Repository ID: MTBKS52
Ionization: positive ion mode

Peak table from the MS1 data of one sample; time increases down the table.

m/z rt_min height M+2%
511.221 13.67 1.4e1 -
302.974 13.67 4.4e1 -
284.909 13.67 1.6e1 -
641.106 13.67 1.3e1 -
541.189 13.68 4.2e1 -
639.131 13.68 2.0e1 -
128.955 13.68 1.2e1 -
270.096 13.69 4.4e1 -
145.955 13.69 1.9e1 -
466.259 13.70 4.2e1 -
271.090 13.70 2.3e1 -
536.196 13.70 1.6e1 -
142.990 13.71 1.8e1 -
685.118 13.71 1.2e1 -
117.964 13.71 1.1e1 -
607.197 13.71 1.1e1 -
243.886 13.72 3.6e1 -
241.887 13.72 1.9e1 -
182.963 13.73 3.0e1 -
101.073 13.74 1.3e1 -
141.984 13.75 4.4e1 -
140.990 13.75 3.5e1 -
541.177 13.75 2.9e1 -
524.365 13.78 5.6e1 -
447.243 13.78 4.2e1 -
184.983 13.81 5.3e1 -
223.991 13.81 2.0e1 -
245.878 13.83 1.9e1 -
143.960 13.83 6.0e1 -
115.967 13.83 2.9e1 -
313.910 13.83 1.1e1 -
101.070 13.85 1.4e1 -
223.986 13.86 2.4e1 -
156.988 13.89 1.1e1 -
286.900 13.89 1.3e1 -
165.990 13.90 2.1e1 -
223.990 13.91 2.1e1 -
113.962 13.91 1.5e1 -
101.507 13.91 1.4e1 -
311.261 13.92 2.3e1 -
156.991 13.92 1.2e1 -
241.885 13.93 1.8e1 -
158.970 13.93 1.6e1 -
140.994 13.94 4.9e1 -
145.956 13.94 3.3e1 -
110.016 13.94 2.1e1 -
100.010 13.94 2.1e1 -
313.907 13.94 1.3e1 -
284.910 13.94 2.2e1 -
245.883 13.94 1.6e1 -
112.516 13.96 3.5e1 -
223.984 13.96 2.0e1 -
443.331 13.97 1.1e1 -
141.957 13.99 2.4e1 -
566.554 13.99 1.1e1 -
599.408 14.00 2.3e1 -
113.965 14.00 1.5e1 -
156.988 14.01 1.2e1 -
286.902 14.02 1.4e1 -
110.021 14.03 1.3e1 -
141.982 14.04 4.7e1 -
101.008 14.04 1.6e1 -
355.282 14.05 2.6e1 -
145.955 14.05 2.2e1 -
243.884 14.06 4.8e1 -
337.272 14.07 3.5e1 -
182.965 14.07 2.4e1 -
575.413 14.07 1.2e1 -
117.961 14.08 1.4e1 -
284.908 14.09 2.4e1 -
158.964 14.09 1.9e1 -
186.983 14.10 3.1e1 -
101.069 14.11 2.4e1 -
137.964 14.11 1.3e1 -
352.315 14.12 2.3e1 -
241.878 14.12 2.1e1 -
443.327 14.12 1.4e1 -
156.986 14.12 1.2e1 -
335.149 14.13 6.2e1 52
182.961 14.14 2.9e1 -
280.230 14.14 2.5e1 -
620.614 14.14 1.4e1 -
223.987 14.17 2.3e1 -
141.958 14.18 2.4e1 -
663.468 14.18 1.3e1 -
142.989 14.19 2.4e1 -
564.544 14.19 1.1e1 -
245.883 14.20 2.2e1 -
138.976 14.20 1.4e1 -
606.596 14.21 1.2e1 -
550.419 14.22 2.8e1 -
729.488 14.22 1.8e1 -
114.014 14.22 1.4e1 -
384.186 14.22 5.6e1 -
140.995 14.22 5.0e1 -
385.185 14.22 3.2e1 -
813.396 14.22 2.2e1 -
158.958 14.22 2.1e1 -
293.881 14.22 1.1e1 -
335.257 14.23 3.2e1 -
813.379 14.23 2.3e1 -
384.190 14.25 5.3e1 -
223.993 14.25 2.0e1 -
562.526 14.26 1.2e1 -
101.508 14.27 1.6e1 -
815.383 14.27 1.4e1 -
245.879 14.27 2.7e1 -
335.159 14.27 1.5e1 -
117.962 14.27 1.2e1 -
284.914 14.28 2.2e1 -
317.209 14.28 1.4e1 -
482.463 14.28 1.2e1 -
600.409 14.29 5.8e1 -
141.985 14.29 4.1e1 -
144.986 14.29 1.7e1 -
616.403 14.30 4.6e1 -
615.402 14.30 3.7e1 -
263.242 14.30 2.4e1 -
156.990 14.30 1.1e1 -
606.584 14.30 1.1e1 -
573.398 14.31 2.5e1 -
538.522 14.31 1.6e1 -
618.588 14.31 1.3e1 -
649.404 14.31 1.3e1 -
454.450 14.31 1.2e1 -
186.979 14.32 3.5e1 -
355.282 14.32 2.0e1 -
494.476 14.32 1.1e1 -
443.336 14.33 1.7e1 -
566.569 14.33 1.2e1 -
465.265 14.33 1.1e1 -
284.910 14.34 2.2e1 -
101.505 14.34 1.3e1 -
101.011 14.35 1.1e1 -
182.963 14.36 3.0e1 -
927.243 14.36 1.1e1 -
580.585 14.37 1.3e1 -
466.434 14.38 1.4e1 -
715.199 14.38 1.2e1 -
114.010 14.38 1.1e1 -
101.071 14.39 2.1e1 -
158.960 14.41 1.6e1 -
165.993 14.41 1.6e1 -
291.883 14.41 1.1e1 -
223.985 14.42 2.3e1 -
117.961 14.42 1.4e1 -
454.442 14.42 1.1e1 -
284.916 14.43 3.1e1 -
554.570 14.44 1.3e1 -
138.972 14.44 1.4e1 -
141.984 14.45 4.6e1 -
610.617 14.46 1.3e1 -
142.987 14.47 2.5e1 -
636.635 14.47 1.4e1 -
102.121 14.47 1.2e1 -
448.254 14.48 2.1e1 -
590.563 14.48 1.4e1 -
492.448 14.48 1.2e1 -
648.635 14.49 1.5e1 -
506.258 14.49 1.4e1 -
117.957 14.49 1.1e1 -
466.261 14.49 1.9e1 -
508.491 14.49 1.6e1 -
454.437 14.49 1.5e1 -
566.554 14.49 1.4e1 -
186.979 14.50 3.3e1 -
241.884 14.50 1.5e1 -
494.481 14.50 1.2e1 -
142.993 14.51 2.5e1 -
592.569 14.51 1.4e1 -
581.569 14.51 1.2e1 -
622.616 14.51 1.2e1 -
715.175 14.53 1.1e1 -
526.527 14.54 1.3e1 -
490.441 14.54 1.3e1 -
620.602 14.54 1.1e1 -
596.605 14.54 1.4e1 -
634.628 14.54 1.2e1 -
158.960 14.55 1.5e1 -
286.905 14.55 1.2e1 -
115.967 14.56 3.2e1 -
223.991 14.56 2.7e1 -
639.123 14.56 1.6e1 -
604.571 14.56 1.2e1 -
636.626 14.56 1.2e1 -
141.979 14.58 4.6e1 -
182.961 14.58 2.7e1 -
552.547 14.58 1.9e1 -
564.552 14.58 1.8e1 -
256.916 14.58 1.4e1 -
466.447 14.58 1.3e1 -
138.977 14.58 1.1e1 -
448.247 14.59 3.1e1 -
302.978 14.59 1.6e1 -
602.559 14.59 1.1e1 -
524.505 14.60 1.5e1 -
534.491 14.60 1.4e1 -
504.461 14.60 1.8e1 -
636.637 14.60 1.3e1 -
311.255 14.61 4.7e1 -
592.570 14.61 1.6e1 -
257.262 14.62 2.2e1 -
524.520 14.63 1.9e1 -
624.633 14.63 1.6e1 -
448.253 14.64 4.2e1 -
616.578 14.64 1.3e1 -
114.013 14.64 1.2e1 -
141.983 14.65 4.4e1 -
606.600 14.65 2.1e1 -
562.532 14.65 1.9e1 -
241.888 14.65 1.4e1 -
100.956 14.65 1.3e1 -
313.901 14.65 1.3e1 -
620.599 14.65 1.7e1 -
540.193 14.67 2.3e1 -
610.618 14.67 1.6e1 -
582.598 14.67 1.4e1 -
529.386 14.68 4.6e1 -
732.437 14.68 2.8e1 -
284.908 14.68 2.5e1 -
634.617 14.68 2.1e1 -
536.502 14.68 1.9e1 -
467.263 14.68 1.4e1 -
731.422 14.69 5.3e1 -
520.475 14.69 2.1e1 -
510.496 14.69 1.8e1 -
576.535 14.69 1.6e1 -
650.641 14.69 1.6e1 -
648.648 14.69 1.5e1 -
632.598 14.69 1.4e1 -
102.123 14.69 1.4e1 -
245.879 14.70 2.7e1 -
494.469 14.70 2.4e1 -
413.282 14.70 2.0e1 -
554.564 14.70 1.7e1 -
603.571 14.70 1.3e1 -
270.095 14.71 5.3e1 -
466.262 14.71 4.6e1 -
313.270 14.71 3.7e1 -
483.267 14.71 1.7e1 -
290.608 14.71 1.4e1 -
592.568 14.71 1.4e1 -
311.260 14.71 5.3e1 -
548.513 14.71 1.8e1 -
244.882 14.71 1.7e1 -
602.555 14.71 1.6e1 -
565.547 14.71 1.6e1 -
594.591 14.72 2.5e1 -
620.606 14.72 2.1e1 -
524.503 14.72 1.8e1 -
508.480 14.73 2.8e1 -
552.534 14.73 2.0e1 -
662.653 14.73 1.6e1 -
596.606 14.73 1.6e1 -
539.190 14.74 6.2e1 -
143.960 14.74 5.9e1 -
578.561 14.74 2.3e1 -
568.574 14.74 1.9e1 -
616.567 14.74 1.5e1 -
138.977 14.74 1.1e1 -
610.620 14.75 1.9e1 -
542.193 14.75 1.6e1 -
641.114 14.75 1.1e1 -
241.892 14.76 1.9e1 -
311.254 14.76 5.9e1 -
245.877 14.76 2.9e1 -
271.094 14.76 2.1e1 -
534.498 14.76 1.6e1 -
550.523 14.77 2.5e1 -
223.986 14.77 2.4e1 -
536.520 14.77 2.3e1 -
526.536 14.77 1.2e1 -
270.094 14.78 4.4e1 -
632.613 14.78 2.2e1 -
142.990 14.78 2.2e1 -
636.637 14.79 2.0e1 -
290.606 14.79 1.3e1 -
512.526 14.79 1.2e1 -
732.438 14.79 1.1e1 -
113.016 14.80 3.6e1 -
186.984 14.80 3.3e1 -
145.955 14.80 3.2e1 -
482.466 14.80 2.5e1 -
518.458 14.80 1.8e1 -
117.962 14.80 1.3e1 -
270.599 14.80 1.2e1 -
165.992 14.82 2.2e1 -
562.536 14.82 2.1e1 -
141.985 14.82 4.9e1 -
564.549 14.82 2.1e1 -
554.549 14.82 2.0e1 -
548.505 14.82 1.9e1 -
644.607 14.82 1.5e1 -
650.663 14.82 1.5e1 -
584.605 14.82 1.3e1 -
142.988 14.83 2.8e1 -
223.988 14.83 2.3e1 -
532.489 14.83 2.3e1 -
480.446 14.83 2.1e1 -
563.524 14.83 1.2e1 -
146.979 14.83 1.2e1 -
284.914 14.84 3.7e1 -
594.593 14.84 2.4e1 -
616.556 14.84 1.5e1 -
690.686 14.84 1.3e1 -
547.515 14.84 1.2e1 -
145.958 14.85 3.1e1 -
582.584 14.85 2.3e1 -
449.262 14.85 1.9e1 -
685.123 14.85 1.2e1 -
552.547 14.86 3.0e1 -
576.545 14.86 2.4e1 -
466.433 14.86 2.1e1 -
588.554 14.86 1.6e1 -
506.261 14.87 4.2e1 -
562.525 14.87 2.7e1 -
634.627 14.87 2.3e1 -
482.460 14.87 1.8e1 -
468.455 14.87 1.7e1 -
641.123 14.87 1.4e1 -
522.501 14.87 2.9e1 -
508.489 14.87 2.8e1 -
548.518 14.87 2.3e1 -
618.590 14.87 2.2e1 -
182.961 14.88 4.7e1 -
480.456 14.88 1.9e1 -
632.619 14.88 1.9e1 -
544.492 14.88 1.6e1 -
539.539 14.88 1.4e1 -
533.493 14.88 1.3e1 -
647.443 14.89 2.0e1 -
521.482 14.89 1.4e1 -
646.614 14.90 2.6e1 -
520.479 14.90 2.2e1 -
660.633 14.90 1.6e1 -
470.467 14.91 1.8e1 -
530.481 14.91 1.3e1 -
496.482 14.92 2.4e1 -
596.593 14.92 2.1e1 -
185.986 14.92 1.4e1 -
595.590 14.93 1.3e1 -
574.532 14.93 2.0e1 -
467.273 14.93 1.9e1 -
241.882 14.93 1.6e1 -
572.526 14.93 1.6e1 -
541.199 14.94 4.6e1 -
223.992 14.94 3.1e1 -
608.603 14.94 3.1e1 -
498.490 14.94 2.0e1 -
532.478 14.94 1.9e1 -
510.504 14.95 3.1e1 -
580.569 14.95 2.6e1 -
504.451 14.95 1.8e1 -
567.566 14.95 1.4e1 -
556.485 14.95 1.2e1 -
566.571 14.96 3.5e1 -
525.521 14.96 1.5e1 -
631.598 14.96 1.5e1 -
508.487 14.97 4.4e1 -
592.569 14.97 3.0e1 -
270.091 14.97 1.8e1 -
544.481 14.97 1.4e1 -
117.966 14.97 1.3e1 -
767.444 14.98 1.4e1 -
682.145 14.98 1.3e1 -
183.961 14.98 1.2e1 -
339.159 14.98 3.0e1 -
644.603 14.98 2.3e1 -
263.238 14.98 1.7e1 -
314.280 14.98 1.6e1 -
718.689 14.98 1.2e1 -
304.974 14.98 1.2e1 -
465.257 14.99 3.9e1 -
642.476 14.99 2.5e1 -
560.512 14.99 2.5e1 -
100.956 14.99 1.9e1 -
652.655 14.99 1.8e1 -
522.499 15.00 3.6e1 -
596.611 15.00 3.0e1 -
590.562 15.00 2.8e1 -
632.603 15.00 2.7e1 -
138.982 15.00 2.1e1 -
551.528 15.00 1.9e1 -
282.280 15.00 1.8e1 -
492.454 15.00 1.7e1 -
137.965 15.00 1.5e1 -
495.463 15.00 1.5e1 -
124.963 15.00 1.3e1 -
149.024 15.00 1.2e1 -
144.982 15.01 4.2e1 -
650.647 15.01 3.0e1 -
223.983 15.01 3.0e1 -
622.616 15.01 2.8e1 -
520.487 15.01 2.7e1 -
496.490 15.01 2.7e1 -
616.563 15.01 2.2e1 -
482.463 15.01 2.1e1 -
113.967 15.01 1.6e1 -
125.969 15.01 1.1e1 -
245.880 15.02 4.2e1 -
